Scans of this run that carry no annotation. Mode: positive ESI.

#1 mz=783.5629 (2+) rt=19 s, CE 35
(133.0857,177), (136.4791,126), (154.7104,130), (160.2589,120)
(173.4576,1000), (173.4667,288), (185.1179,153), (261.8716,142)
(299.4257,145), (353.7317,183), (376.4764,172), (482.6799,146)
(509.0640,152), (592.3393,194), (667.7267,175), (693.8395,159)
(813.5219,188), (910.7813,194)

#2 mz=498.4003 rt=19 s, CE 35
(90.9768,657), (105.0938,838), (324.3173,895), (362.8660,1000)

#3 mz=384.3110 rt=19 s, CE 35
(79.1029,344), (87.8776,332), (96.9532,364), (103.0388,534)
(117.0908,1000), (164.9204,491), (175.1323,513), (179.1001,357)
(367.2695,589)

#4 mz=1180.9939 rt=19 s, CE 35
(165.0807,638), (197.2411,710), (291.8696,898), (511.9171,875)
(537.8321,886), (577.2589,961), (687.9052,1000), (848.5065,870)

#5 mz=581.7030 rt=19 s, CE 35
(89.0595,1000), (133.0856,893), (176.8456,417), (296.8473,404)
(418.1206,491), (474.8276,597), (476.0063,614), (547.8171,478)

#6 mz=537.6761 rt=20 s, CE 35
(89.0594,792), (118.9321,610), (133.0855,1000), (177.1120,837)
(368.9795,706), (397.2755,605), (458.1166,639)

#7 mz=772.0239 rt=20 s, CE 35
(89.0594,996), (99.8910,550), (111.8858,518), (116.1352,508)
(155.8466,688), (190.8089,925), (208.7836,718), (271.8616,979)
(468.2322,1000), (528.1891,919)

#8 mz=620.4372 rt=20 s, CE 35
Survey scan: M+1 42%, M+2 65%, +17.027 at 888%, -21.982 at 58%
(83.0063,163), (83.9002,163), (89.0594,468), (92.9941,154)
(94.1026,152), (121.0643,180), (133.0858,250), (153.8499,181)
(233.1893,350), (277.2149,519), (333.1676,181), (491.2852,235)
(603.4088,496), (620.4402,1000)

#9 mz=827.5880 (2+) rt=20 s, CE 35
(141.0759,62), (168.5660,69), (173.4539,183), (173.4633,1000)
(223.3021,67), (227.6915,75), (304.1881,70), (314.0027,70)
(570.9832,78), (589.0512,78), (986.3548,89), (1455.0153,83)

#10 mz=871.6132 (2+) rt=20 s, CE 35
(147.3296,203), (147.3386,242), (147.3491,287), (147.3574,643)
(147.3684,349), (147.3870,208), (152.9704,210), (171.1209,197)
(173.4552,521), (173.4647,1000), (242.4867,230), (252.2466,209)
(271.9933,218), (366.0434,212), (462.2229,215), (476.0602,220)
(575.6964,247), (709.3936,218)

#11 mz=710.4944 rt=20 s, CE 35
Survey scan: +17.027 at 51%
(87.0441,310), (89.0600,1000), (93.8939,314), (123.1052,292)
(133.0863,557), (265.2857,319), (550.0424,299)

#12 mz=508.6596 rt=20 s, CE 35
(75.9760,614), (89.0594,1000), (94.0590,447), (131.1344,518)
(167.8936,494), (265.0619,492), (381.8174,515), (423.9185,555)
(493.6984,524)

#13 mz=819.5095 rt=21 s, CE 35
(89.0593,814), (127.9005,471), (133.0855,883), (151.8467,555)
(174.9520,688), (177.1113,771), (185.9382,671), (220.7890,683)
(262.2172,793), (342.3320,760), (439.1047,782), (486.7149,1000)
(593.0847,817), (597.3012,930), (604.7762,762)

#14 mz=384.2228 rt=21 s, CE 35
(87.0440,368), (89.0594,351), (117.0907,1000), (164.9194,341)
(196.8803,290), (367.2698,523)

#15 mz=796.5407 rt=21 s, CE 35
(99.1351,122), (131.0330,197), (133.9275,179), (153.2019,178)
(200.8103,188), (219.1720,205), (227.1999,259), (288.9138,207)
(313.8141,209), (402.9027,224), (478.5074,243), (706.1565,238)
(796.5404,1000)

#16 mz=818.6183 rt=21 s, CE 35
(89.0593,319), (103.9403,330), (133.0855,757), (146.0645,418)
(254.7934,480), (331.8406,530), (355.7363,575), (356.4248,581)
(419.2605,575), (437.1401,576), (476.0109,592), (530.4318,612)
(818.6262,1000)

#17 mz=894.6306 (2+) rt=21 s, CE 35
(147.3304,188), (147.3399,262), (147.3502,315), (147.3596,700)
(147.3698,337), (147.3784,310), (148.0518,167), (173.4567,1000)
(173.4664,601), (189.1545,183), (303.4261,199), (355.3550,235)
(631.5091,223), (690.8453,308), (1221.8386,232)

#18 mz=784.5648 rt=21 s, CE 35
(89.0594,534), (102.8508,427), (105.8996,424), (105.9050,419)
(109.1322,479), (123.0332,504), (125.9346,590), (133.0858,924)
(188.9570,691), (189.9688,606), (196.7852,669), (235.0849,750)
(240.9346,782), (295.9410,1000), (298.9639,782), (498.3760,809)
(687.3727,894), (715.2483,952)

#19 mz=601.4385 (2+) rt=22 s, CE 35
(120.8391,54), (133.0857,257), (157.9957,70), (158.3881,66)
(173.4609,1000), (177.1122,206), (202.9511,85), (260.3511,86)
(326.5952,92), (333.4394,89), (362.5806,95), (718.6099,88)
(764.9888,80), (815.1076,87), (879.3774,91), (970.6907,89)

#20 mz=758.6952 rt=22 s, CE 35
(89.0594,593), (109.9086,451), (118.0220,649), (121.1135,644)
(233.9583,833), (387.4147,1000), (525.2164,980), (538.2874,873)
(612.6718,882), (613.0444,841), (693.9172,853)

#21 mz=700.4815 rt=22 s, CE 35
(81.9972,319), (89.0601,1000), (91.0099,266), (119.1440,284)
(133.0863,642), (137.9333,278), (173.9804,290), (177.1124,475)
(189.7903,263), (194.0097,285), (196.2160,292), (221.9595,258)
(240.0449,291), (476.0840,357), (532.9202,346)

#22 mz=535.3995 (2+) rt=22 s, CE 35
(106.5533,65), (133.0856,223), (154.7331,86), (173.4618,1000)
(177.1114,175), (194.7123,97), (200.6883,103), (266.3722,95)
(300.0612,104), (344.8647,108), (356.0195,100), (408.8728,99)
(437.8884,114), (537.3375,207), (755.0325,131), (838.9395,127)
(850.8352,114), (989.3148,109)

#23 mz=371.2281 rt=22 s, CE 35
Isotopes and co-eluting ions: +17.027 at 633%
(71.0852,591), (101.0595,792), (129.0542,1000), (158.0899,496)
(181.9173,474), (348.2614,551)

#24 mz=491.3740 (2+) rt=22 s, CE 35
(125.2767,124), (133.0854,724), (137.6956,109), (147.3407,206)
(147.3507,259), (147.3613,458), (147.3705,203), (147.3797,184)
(173.4634,1000), (177.1119,401), (190.2319,135), (242.1509,194)
(306.8487,185), (314.9883,146), (356.8475,163), (384.2351,224)
(516.5693,182), (787.9986,197)

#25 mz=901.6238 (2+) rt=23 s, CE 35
(173.4578,1000), (173.4668,245), (329.1132,125), (344.5483,125)
(351.1487,110), (365.2287,116), (503.9705,112), (537.0844,120)
(594.7487,119), (603.5327,822), (639.9929,110), (643.5693,122)
(643.6852,112), (705.2325,145), (715.4478,198), (734.4161,133)
(754.1993,112), (1362.8169,131)

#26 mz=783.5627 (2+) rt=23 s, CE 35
(133.1851,54), (147.8401,66), (166.7847,55), (169.3263,55)
(171.7181,57), (172.3865,77), (173.4601,1000), (181.1413,61)
(188.2196,56), (202.6699,58), (219.0813,67), (274.2632,66)
(276.8410,63), (293.4620,75), (329.4272,74), (500.1298,78)
(537.7999,74), (1198.8339,92)

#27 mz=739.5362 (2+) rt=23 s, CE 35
(147.3408,235), (147.3505,471), (147.3604,664), (147.3704,262)
(152.4651,206), (173.4560,657), (173.4650,1000), (179.0134,228)
(231.7592,238), (245.6291,235), (308.0782,215), (308.6159,221)
(319.4265,296), (440.9307,286), (527.2765,249), (647.3027,261)
(964.6094,258), (1249.1530,327)

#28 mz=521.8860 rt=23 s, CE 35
(82.0128,473), (89.0595,1000), (93.0717,414), (118.9480,398)
(133.0858,836), (149.8492,413), (188.8355,428), (210.0146,426)
(222.2236,526), (442.1786,492), (511.5309,446)

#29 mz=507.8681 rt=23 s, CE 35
(89.0597,1000), (108.1324,583), (118.9761,536), (133.0859,776)
(267.8739,569), (278.2756,566), (302.1897,568), (458.1325,575)

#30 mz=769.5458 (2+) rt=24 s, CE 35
(149.3500,130), (173.4555,587), (173.4650,1000), (185.6786,130)
(186.8324,141), (253.3037,148), (315.0869,146), (324.6914,170)
(324.7166,145), (396.4785,167), (426.0897,153), (563.3954,147)
(713.2402,166), (759.4788,165), (945.6004,195), (971.7308,175)
(1020.0338,178), (1366.6288,164)

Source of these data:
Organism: Homo sapiens
Acquired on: Obitrap ID-X Tribrid
Clinical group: deceased body donor
Method: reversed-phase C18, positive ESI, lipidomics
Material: tibial bone
Decomposition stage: Skeletonised
Time: 219 days post-mortem
Data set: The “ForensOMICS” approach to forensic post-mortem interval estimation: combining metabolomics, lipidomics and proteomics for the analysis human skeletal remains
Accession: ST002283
